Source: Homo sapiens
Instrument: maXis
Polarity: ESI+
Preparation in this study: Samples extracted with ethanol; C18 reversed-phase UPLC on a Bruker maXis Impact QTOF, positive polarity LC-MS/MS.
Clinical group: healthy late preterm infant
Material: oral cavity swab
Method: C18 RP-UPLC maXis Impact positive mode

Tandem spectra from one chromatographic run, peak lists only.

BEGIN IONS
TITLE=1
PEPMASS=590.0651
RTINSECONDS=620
99.081 37
117.090 44
155.078 45
174.072 71
203.093 60
204.093 45
232.115 63
249.066 74
261.140 40
313.196 37
331.212 29
365.149 30
389.252 59
447.294 52
505.332 52
539.270 45
563.374 60
590.067 999
END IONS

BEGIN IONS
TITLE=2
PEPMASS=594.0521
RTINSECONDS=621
174.073 323
203.094 302
209.033 159
247.047 300
249.061 271
251.059 163
261.135 220
307.104 174
365.148 204
447.289 170
481.227 215
505.330 310
539.270 166
563.373 236
590.399 492
590.736 999
591.070 694
591.406 322
END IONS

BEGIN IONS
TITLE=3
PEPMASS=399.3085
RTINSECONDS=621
144.138 59
172.167 73
173.169 29
284.293 32
396.420 504
397.335 32
397.424 305
399.309 999
END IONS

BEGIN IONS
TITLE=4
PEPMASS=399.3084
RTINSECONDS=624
115.962 35
144.138 89
337.104 30
396.422 439
397.295 34
397.359 40
397.425 188
399.309 999
END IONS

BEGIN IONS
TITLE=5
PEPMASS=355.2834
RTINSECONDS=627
105.032 111
355.282 999
END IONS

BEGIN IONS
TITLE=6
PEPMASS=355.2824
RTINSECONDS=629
105.035 82
115.966 44
355.282 999
END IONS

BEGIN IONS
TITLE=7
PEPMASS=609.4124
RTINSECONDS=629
117.092 52
155.080 58
174.072 107
175.072 49
203.094 69
204.094 48
232.115 68
249.060 47
261.136 61
389.247 97
409.266 39
447.293 99
467.312 41
496.332 38
505.334 87
525.354 39
563.383 71
609.413 999
END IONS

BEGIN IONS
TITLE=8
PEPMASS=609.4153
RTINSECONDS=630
117.091 44
155.080 54
174.072 104
203.094 64
209.031 42
232.114 75
249.064 40
261.134 37
331.210 32
365.147 37
371.240 33
389.253 69
438.284 39
447.294 86
467.311 44
505.336 99
563.378 78
609.415 999
END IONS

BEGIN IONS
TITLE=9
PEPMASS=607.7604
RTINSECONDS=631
115.076 374
117.092 749
174.071 918
175.134 448
203.095 509
232.115 827
233.174 352
261.136 414
313.198 346
331.213 397
380.245 386
389.251 730
409.269 484
438.288 539
438.792 361
447.293 999
505.339 741
563.377 618
END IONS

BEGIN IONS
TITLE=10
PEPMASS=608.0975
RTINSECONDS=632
117.092 589
174.072 932
175.133 416
203.093 953
232.114 999
249.062 364
261.135 501
331.211 501
380.247 520
389.251 719
409.266 467
438.289 470
438.791 393
447.293 733
467.311 539
505.334 806
525.355 405
563.376 859
END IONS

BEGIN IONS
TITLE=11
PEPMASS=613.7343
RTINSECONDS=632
174.072 453
175.072 223
203.093 358
207.016 222
209.032 236
232.116 456
247.050 248
249.064 499
307.102 248
365.147 246
423.185 251
447.293 233
505.337 236
539.274 223
563.375 315
610.083 581
610.415 999
610.750 486
END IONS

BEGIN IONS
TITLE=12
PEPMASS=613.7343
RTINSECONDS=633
174.072 531
203.092 407
209.031 254
232.114 316
247.048 248
249.063 464
251.056 176
261.139 182
307.105 364
365.146 386
447.293 209
481.226 207
505.337 275
539.278 173
563.376 335
610.078 766
610.417 999
610.753 508
END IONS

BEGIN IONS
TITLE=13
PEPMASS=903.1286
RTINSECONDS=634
99.080 44
117.091 71
157.104 38
157.122 43
175.133 62
186.125 51
389.250 56
447.292 82
505.334 89
563.378 100
621.419 103
679.459 78
680.461 39
737.501 72
738.500 43
795.545 56
853.583 41
903.128 999
END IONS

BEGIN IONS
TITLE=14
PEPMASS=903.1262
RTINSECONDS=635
99.081 43
117.091 53
157.120 55
175.133 75
186.125 53
233.175 43
389.251 82
447.292 68
505.333 66
563.377 88
621.420 100
622.422 39
679.459 85
680.465 39
737.501 70
795.546 59
853.584 45
903.128 999
END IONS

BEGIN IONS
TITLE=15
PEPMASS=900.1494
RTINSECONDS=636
99.081 448
115.076 410
117.091 927
157.103 330
157.122 404
175.134 999
186.123 546
215.144 337
233.174 359
389.251 579
447.292 719
505.337 704
563.377 708
621.420 840
679.458 661
737.502 795
795.546 595
853.587 403
END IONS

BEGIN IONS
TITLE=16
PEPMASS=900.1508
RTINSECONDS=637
115.075 599
117.092 999
157.105 405
157.122 774
175.133 926
186.125 519
215.147 436
233.176 675
331.210 432
389.252 814
447.292 681
505.334 884
563.373 786
621.418 750
622.423 349
679.460 998
737.501 988
795.545 464
END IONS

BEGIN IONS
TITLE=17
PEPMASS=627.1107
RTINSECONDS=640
115.076 450
117.091 510
174.074 479
175.133 510
313.197 333
317.171 888
371.243 290
380.249 294
389.251 608
447.295 576
467.307 372
496.332 553
505.336 651
506.341 289
563.377 550
621.418 717
624.036 864
625.500 999
END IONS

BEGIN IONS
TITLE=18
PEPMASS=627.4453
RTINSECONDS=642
115.076 307
117.090 342
175.134 262
203.094 231
232.114 424
317.173 999
331.210 334
380.751 228
389.252 521
409.266 317
438.288 479
447.291 805
496.330 376
505.335 418
563.378 391
621.419 498
624.033 343
625.502 625
END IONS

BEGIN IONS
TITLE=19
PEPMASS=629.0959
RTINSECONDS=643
117.092 64
174.073 47
175.133 51
249.063 38
261.135 47
317.175 38
331.211 51
380.245 53
389.252 67
409.269 65
438.290 62
447.294 110
467.312 53
496.329 35
505.333 88
563.377 67
621.416 91
629.096 999
END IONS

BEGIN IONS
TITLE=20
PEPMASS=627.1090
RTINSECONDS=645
117.092 769
174.073 351
175.133 389
232.113 371
261.136 310
380.246 394
389.253 848
409.266 415
438.290 455
447.293 999
448.297 359
467.310 450
496.332 402
505.334 712
525.351 334
563.378 773
621.420 643
625.507 324
END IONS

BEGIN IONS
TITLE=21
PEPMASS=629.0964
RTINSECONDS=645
117.092 54
157.103 33
174.074 45
175.134 40
203.094 49
232.114 35
380.246 38
389.249 83
409.269 38
438.291 48
447.294 79
467.312 54
496.332 40
505.335 90
563.377 83
621.420 87
622.421 39
629.096 999
END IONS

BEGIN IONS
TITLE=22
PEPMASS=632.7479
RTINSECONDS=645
174.073 179
203.094 135
204.093 74
209.034 69
232.114 98
247.046 67
249.063 128
251.060 67
307.106 73
365.148 77
505.332 70
563.379 115
597.314 70
621.417 72
629.096 511
629.430 999
629.765 673
630.102 171
END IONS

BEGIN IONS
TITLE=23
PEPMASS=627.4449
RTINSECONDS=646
117.091 408
174.073 583
175.134 408
203.093 340
232.115 386
313.197 303
331.209 307
371.240 316
380.245 380
389.250 781
409.269 493
438.287 449
447.293 999
467.310 417
496.329 407
505.334 820
563.379 770
621.418 771
END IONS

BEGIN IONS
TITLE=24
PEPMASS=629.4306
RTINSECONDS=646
117.092 82
174.073 65
175.135 63
203.094 58
232.115 54
249.063 64
261.134 58
380.248 63
389.251 128
409.268 92
438.288 102
447.291 169
467.311 83
505.333 126
563.377 113
564.378 62
621.419 153
629.431 999
END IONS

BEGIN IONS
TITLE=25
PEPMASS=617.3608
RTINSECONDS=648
87.045 299
99.082 208
108.085 423
115.078 206
117.091 410
137.108 259
157.105 245
157.123 306
175.133 436
219.174 999
233.175 217
331.206 241
389.253 582
447.293 804
477.995 253
505.334 552
540.006 605
563.376 415
END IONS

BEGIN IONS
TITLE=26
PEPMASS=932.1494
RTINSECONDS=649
99.081 61
117.091 122
157.104 60
157.122 83
175.134 85
186.125 86
215.148 51
389.251 57
447.295 118
505.333 79
563.377 99
621.419 124
679.459 129
737.503 105
738.503 56
795.540 102
853.585 66
932.147 999
END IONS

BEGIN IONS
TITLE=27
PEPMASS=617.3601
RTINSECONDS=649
87.045 176
108.086 294
117.092 318
175.132 221
219.175 999
220.180 170
233.174 189
259.170 185
313.196 169
336.123 171
389.251 351
447.294 388
475.995 192
477.988 215
505.336 357
540.005 510
558.018 172
563.376 329
END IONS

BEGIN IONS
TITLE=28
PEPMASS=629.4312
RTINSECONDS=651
117.091 68
174.071 81
175.135 53
203.093 60
232.114 72
233.175 62
313.197 70
331.212 57
380.245 66
389.252 151
409.270 122
438.286 71
447.292 149
467.314 63
505.334 131
563.378 116
621.418 145
629.429 999
END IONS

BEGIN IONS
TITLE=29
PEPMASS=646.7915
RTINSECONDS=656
117.092 600
157.120 329
175.132 552
231.941 405
313.199 344
337.103 999
380.244 446
389.250 655
409.269 493
438.287 485
447.292 941
448.294 366
467.311 554
496.327 324
505.333 808
525.350 320
563.375 712
621.416 795
END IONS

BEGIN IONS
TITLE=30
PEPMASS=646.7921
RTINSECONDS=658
117.092 706
175.133 403
203.093 340
233.175 315
313.200 359
337.106 821
351.226 354
380.243 362
389.249 838
409.267 575
438.289 590
447.292 999
448.295 330
467.311 405
496.331 454
505.333 841
563.379 850
621.418 872
END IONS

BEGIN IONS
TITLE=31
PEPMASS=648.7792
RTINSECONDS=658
117.091 108
175.134 74
231.943 62
337.105 348
351.226 60
380.245 93
389.252 135
409.266 120
438.290 161
447.293 202
467.310 110
467.813 60
496.332 62
505.334 156
563.376 99
621.417 170
622.421 59
648.779 999
END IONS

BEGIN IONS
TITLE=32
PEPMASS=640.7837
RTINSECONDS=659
115.075 416
117.092 861
157.103 314
175.133 567
233.173 347
313.198 336
380.244 418
389.252 967
409.270 504
438.289 939
438.790 319
447.292 944
467.312 477
467.815 390
505.335 999
525.355 352
563.376 660
621.420 622
END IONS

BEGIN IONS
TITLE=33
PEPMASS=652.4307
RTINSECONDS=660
174.072 200
203.093 195
209.032 146
232.114 245
249.063 161
261.137 133
307.104 176
337.105 900
338.110 177
365.144 158
423.189 141
563.379 129
621.421 156
648.445 128
648.777 757
649.112 999
649.448 481
649.783 148
END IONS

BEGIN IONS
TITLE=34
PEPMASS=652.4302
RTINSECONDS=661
174.074 192
175.071 119
203.093 196
232.112 235
247.049 117
249.063 183
307.105 149
337.105 786
338.111 170
365.142 121
505.334 166
563.375 132
621.418 163
648.453 120
648.777 779
649.111 999
649.446 482
649.782 139
END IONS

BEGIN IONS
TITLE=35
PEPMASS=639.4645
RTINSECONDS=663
117.092 674
157.121 336
175.133 454
233.175 280
313.197 379
380.249 423
389.251 743
409.266 716
438.288 978
438.792 460
447.293 999
467.314 560
496.334 311
496.833 270
505.337 841
525.351 397
563.375 575
621.417 508
END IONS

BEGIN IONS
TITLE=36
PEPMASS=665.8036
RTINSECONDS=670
117.091 476
175.134 652
325.199 381
331.210 380
365.135 424
380.248 521
389.254 454
409.269 656
409.769 331
438.292 753
447.295 833
467.310 387
496.331 384
503.318 408
505.336 999
563.377 569
621.418 755
663.465 692
END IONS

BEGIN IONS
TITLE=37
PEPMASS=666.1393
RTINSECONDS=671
115.075 383
117.090 706
175.133 477
365.138 358
387.238 347
389.251 568
409.269 519
438.291 548
438.787 320
445.278 359
447.294 999
467.309 635
467.809 345
505.334 819
554.375 363
563.378 864
621.420 793
663.461 457
END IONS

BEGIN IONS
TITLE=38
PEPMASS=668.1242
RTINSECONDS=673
117.091 115
175.135 73
233.176 61
313.199 61
331.209 69
351.227 59
380.247 101
389.250 121
409.268 97
438.289 132
438.788 67
447.294 151
467.311 126
496.333 67
505.333 136
563.381 94
621.416 165
668.126 999
END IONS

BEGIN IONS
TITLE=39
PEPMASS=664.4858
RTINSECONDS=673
117.091 641
175.133 439
186.124 377
233.175 261
371.240 276
380.249 368
380.747 272
389.250 568
409.269 748
409.770 276
438.290 559
447.293 999
467.309 624
467.810 280
496.332 387
505.337 782
563.376 704
621.418 598
END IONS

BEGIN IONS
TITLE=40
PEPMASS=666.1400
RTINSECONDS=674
117.091 526
157.104 305
175.134 562
186.125 317
380.246 372
389.251 768
409.268 528
438.291 716
438.791 312
447.293 999
467.310 509
496.330 363
496.829 316
505.334 739
563.378 645
564.381 280
621.419 847
622.421 295
END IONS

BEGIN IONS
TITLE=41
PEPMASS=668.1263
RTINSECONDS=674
117.092 86
175.133 63
313.198 56
351.226 68
380.247 101
389.251 116
409.268 103
438.288 138
447.293 154
467.310 128
467.811 69
496.333 94
496.831 56
505.336 110
525.353 68
563.375 124
621.422 126
668.126 999
END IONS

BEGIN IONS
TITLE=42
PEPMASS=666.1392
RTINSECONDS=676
117.092 551
175.133 398
186.125 362
313.201 288
380.247 459
389.252 710
409.268 687
438.289 690
438.792 284
447.294 999
448.296 281
467.311 623
467.811 346
496.331 435
505.335 780
525.353 291
563.378 780
621.418 925
END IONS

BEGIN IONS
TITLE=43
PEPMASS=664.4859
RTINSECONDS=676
117.091 587
175.133 510
233.176 371
313.199 377
331.211 347
380.247 470
389.251 790
409.269 698
409.768 334
438.288 710
438.788 441
447.292 999
467.311 678
467.813 336
496.331 581
505.336 892
563.376 859
621.417 886
END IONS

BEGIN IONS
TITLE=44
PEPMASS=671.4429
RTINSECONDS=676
174.074 30
203.093 49
209.030 29
232.115 49
249.062 42
307.104 27
365.142 37
447.294 28
505.336 29
563.376 44
621.423 33
655.357 30
667.457 58
667.791 767
668.125 999
668.460 646
668.796 196
669.129 69
END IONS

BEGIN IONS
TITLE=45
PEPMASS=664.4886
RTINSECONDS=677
117.091 699
175.133 440
233.175 269
331.209 271
351.225 309
380.247 532
389.251 737
409.267 568
409.770 316
438.289 552
438.789 310
447.292 999
467.311 559
496.330 428
505.335 696
525.353 333
563.377 762
621.417 799
END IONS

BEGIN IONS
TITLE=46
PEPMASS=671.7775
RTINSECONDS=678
174.073 144
203.093 95
209.031 80
232.114 75
249.064 98
261.134 64
307.102 61
365.144 82
447.293 71
505.334 84
539.277 78
563.375 85
621.419 82
667.792 97
668.126 999
668.459 996
668.796 520
669.135 139
END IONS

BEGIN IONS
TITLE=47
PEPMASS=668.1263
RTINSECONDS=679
117.092 91
175.133 60
186.124 57
313.199 61
371.243 49
380.246 95
389.252 123
409.267 128
438.288 110
447.294 166
467.310 109
467.813 61
496.330 83
505.335 128
525.352 67
563.378 111
621.420 123
668.126 999
END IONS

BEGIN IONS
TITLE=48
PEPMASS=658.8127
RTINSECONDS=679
117.092 736
157.123 352
175.134 506
233.175 353
380.247 648
389.252 845
409.268 466
409.768 293
438.289 689
438.791 319
447.293 999
467.312 771
496.329 413
496.833 318
505.335 753
525.355 298
563.375 430
621.421 515
END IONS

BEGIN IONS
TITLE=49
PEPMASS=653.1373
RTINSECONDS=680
87.045 75
99.081 71
108.086 174
115.076 87
117.090 230
137.108 54
157.123 111
166.128 156
175.133 163
233.176 94
331.209 42
337.106 999
338.109 159
389.253 55
447.290 90
505.342 60
563.377 68
621.416 97
END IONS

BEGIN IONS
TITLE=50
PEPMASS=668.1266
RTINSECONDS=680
117.092 81
175.133 75
313.200 58
380.247 91
389.252 126
409.268 110
409.769 58
438.289 112
438.792 61
447.294 158
467.309 114
467.810 61
496.331 89
505.335 131
525.353 73
563.378 119
621.418 129
668.127 999
END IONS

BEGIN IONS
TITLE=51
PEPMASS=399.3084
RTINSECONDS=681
147.118 148
191.145 120
208.041 60
248.071 240
264.058 47
264.104 194
271.109 74
278.082 75
324.651 174
325.149 69
328.040 90
344.664 141
345.161 56
352.680 888
353.182 194
353.680 227
354.173 69
399.310 999
END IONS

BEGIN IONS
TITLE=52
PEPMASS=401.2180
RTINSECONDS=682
147.118 335
163.078 110
191.143 183
208.039 102
246.092 105
248.071 343
250.065 207
264.103 369
266.100 193
271.108 217
325.147 105
344.666 171
352.678 865
353.181 578
353.679 458
354.180 229
354.677 113
399.309 999
END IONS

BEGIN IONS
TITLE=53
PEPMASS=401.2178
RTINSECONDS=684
115.964 73
118.968 82
147.117 167
191.143 99
208.038 100
248.073 285
250.066 108
264.104 170
266.097 80
271.113 77
278.081 81
324.652 196
325.152 76
352.679 798
353.181 413
353.679 209
354.179 131
399.308 999
END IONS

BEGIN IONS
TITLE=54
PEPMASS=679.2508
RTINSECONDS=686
117.092 23
175.130 26
243.097 23
337.104 462
338.108 84
365.136 999
366.140 208
367.141 25
495.264 27
496.334 24
551.330 54
552.329 23
607.395 31
663.458 35
676.789 87
677.119 100
677.458 60
END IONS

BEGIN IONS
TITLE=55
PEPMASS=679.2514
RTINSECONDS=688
117.091 43
175.132 31
233.176 26
337.105 509
338.107 86
365.137 999
366.141 227
367.142 31
389.249 29
409.270 34
438.285 27
447.295 44
505.338 34
551.325 29
563.383 30
676.788 102
677.123 141
677.459 72
END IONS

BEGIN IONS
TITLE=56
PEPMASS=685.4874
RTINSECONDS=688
115.076 517
117.091 662
175.132 624
186.125 318
331.214 339
389.251 763
409.268 330
438.287 789
445.274 398
447.294 999
467.314 774
496.332 363
505.336 932
525.353 355
563.377 632
621.419 892
622.428 319
679.462 897
END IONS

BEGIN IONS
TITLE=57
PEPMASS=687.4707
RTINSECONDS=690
117.091 85
175.133 55
351.230 69
380.247 59
389.251 136
409.268 124
438.287 129
447.294 130
467.310 104
496.333 76
505.337 86
525.351 62
563.377 99
621.420 112
679.459 132
680.461 55
685.437 109
687.474 999
END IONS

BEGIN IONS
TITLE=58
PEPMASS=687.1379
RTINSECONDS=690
117.091 55
175.134 37
380.246 71
389.252 88
409.267 88
438.288 77
438.792 38
447.292 112
467.309 82
496.332 69
505.335 68
525.354 45
563.380 57
621.422 75
679.460 89
680.461 43
685.435 64
687.138 999
END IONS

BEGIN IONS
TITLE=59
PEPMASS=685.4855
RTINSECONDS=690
117.092 989
175.133 817
233.175 522
351.223 372
380.248 563
389.252 785
409.269 656
438.289 909
438.790 410
447.292 999
448.296 388
467.309 699
496.329 659
505.337 880
525.355 448
563.378 840
621.418 840
679.460 854
END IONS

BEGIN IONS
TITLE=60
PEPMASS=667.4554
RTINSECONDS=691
117.092 70
233.172 43
331.211 43
365.136 77
380.247 60
389.253 95
409.267 95
438.285 56
447.292 113
467.305 62
467.807 45
496.332 40
505.335 104
525.358 52
554.369 42
563.375 75
621.417 70
667.457 999
END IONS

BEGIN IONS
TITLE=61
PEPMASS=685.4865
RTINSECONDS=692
117.091 719
175.134 474
380.247 467
389.250 751
409.267 499
409.772 432
438.287 802
438.788 335
447.292 999
467.309 635
467.810 353
496.327 569
505.335 598
525.350 479
563.376 887
621.420 731
679.460 904
680.463 327
END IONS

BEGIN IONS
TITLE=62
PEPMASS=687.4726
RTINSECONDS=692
117.091 80
175.133 57
313.199 52
351.225 49
380.246 76
389.250 95
409.268 98
438.288 110
447.291 139
467.310 98
467.810 50
496.330 84
505.332 108
525.351 62
563.376 72
621.419 93
679.458 100
687.473 999
END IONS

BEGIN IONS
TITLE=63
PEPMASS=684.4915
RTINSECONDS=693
117.090 504
175.134 548
186.124 348
351.225 371
371.243 329
380.246 462
389.251 699
409.267 705
438.288 739
447.294 999
467.309 639
467.814 332
496.330 449
505.332 683
525.351 408
563.378 694
621.419 752
679.459 877
END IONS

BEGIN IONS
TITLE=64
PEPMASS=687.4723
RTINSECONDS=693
117.091 85
371.240 52
380.246 82
389.250 122
409.268 103
438.290 136
447.293 131
467.308 140
467.812 60
496.331 79
496.833 52
505.335 115
525.352 64
554.373 59
563.377 94
621.419 113
679.461 122
687.473 999
END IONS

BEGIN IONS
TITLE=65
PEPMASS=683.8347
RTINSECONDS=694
117.092 665
175.132 386
380.247 503
389.252 701
409.266 604
438.287 930
438.791 436
447.294 999
467.311 738
467.812 379
496.329 591
505.336 677
525.352 487
525.856 362
563.377 641
621.419 694
679.462 794
680.470 411
END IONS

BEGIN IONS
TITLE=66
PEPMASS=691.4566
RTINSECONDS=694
174.073 83
232.114 72
247.048 71
249.062 104
261.136 76
307.105 96
365.150 80
423.190 68
481.231 98
539.268 85
621.419 102
679.465 113
687.470 267
687.807 999
688.143 693
688.478 275
688.811 68
691.465 73
END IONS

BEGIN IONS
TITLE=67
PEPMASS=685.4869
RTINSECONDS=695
117.091 718
175.133 431
186.125 312
380.248 502
389.252 818
409.266 679
409.770 424
438.289 856
447.293 999
467.310 717
467.809 310
496.330 578
496.832 384
505.333 949
525.353 414
563.376 621
621.418 696
679.460 907
END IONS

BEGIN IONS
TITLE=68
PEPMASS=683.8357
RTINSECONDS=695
117.091 578
175.133 533
186.125 405
313.200 370
380.248 663
389.252 866
409.267 656
409.771 384
438.287 900
438.790 399
447.292 999
467.310 859
496.330 538
505.335 791
525.353 372
563.376 913
621.417 943
679.459 841
END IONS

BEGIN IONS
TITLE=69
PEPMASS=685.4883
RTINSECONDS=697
117.091 680
175.133 367
186.124 460
351.226 365
380.248 601
389.252 829
409.270 730
438.288 771
438.791 422
447.294 999
467.310 764
467.812 379
496.331 605
505.334 818
525.354 460
563.378 786
621.421 771
679.461 855
END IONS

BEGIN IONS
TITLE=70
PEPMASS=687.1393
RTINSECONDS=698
117.092 47
175.133 32
313.199 33
380.246 44
389.251 62
409.268 65
438.290 60
438.792 33
447.294 86
467.311 57
467.812 33
496.331 48
505.335 64
525.352 35
563.377 61
621.421 54
679.461 75
687.139 999
END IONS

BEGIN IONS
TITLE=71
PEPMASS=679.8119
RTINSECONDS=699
117.091 221
157.105 94
175.132 130
233.176 110
337.105 539
338.109 143
365.136 999
366.140 228
380.247 140
389.252 231
409.270 195
438.291 208
447.292 287
467.309 202
496.333 142
505.335 250
563.376 216
621.419 193
END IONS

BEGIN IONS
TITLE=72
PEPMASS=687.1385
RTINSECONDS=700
117.092 41
313.199 32
351.226 28
380.246 50
389.251 59
409.268 63
438.288 67
438.792 32
447.293 72
467.310 62
467.811 33
496.329 57
505.335 63
525.351 42
563.376 53
621.418 65
679.461 68
687.138 999
END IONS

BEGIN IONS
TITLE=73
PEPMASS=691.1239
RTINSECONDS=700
174.071 29
203.090 24
249.066 21
563.375 37
621.424 27
679.464 35
687.138 133
687.473 999
687.714 20
687.807 750
688.142 445
688.475 108
688.807 33
END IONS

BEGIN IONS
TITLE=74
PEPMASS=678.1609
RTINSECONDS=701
117.091 87
175.132 101
337.105 424
351.222 68
365.136 999
366.139 180
380.246 94
389.249 104
409.268 103
438.288 100
447.291 139
467.308 136
467.813 68
496.330 83
505.337 130
525.352 76
563.378 70
621.417 75
END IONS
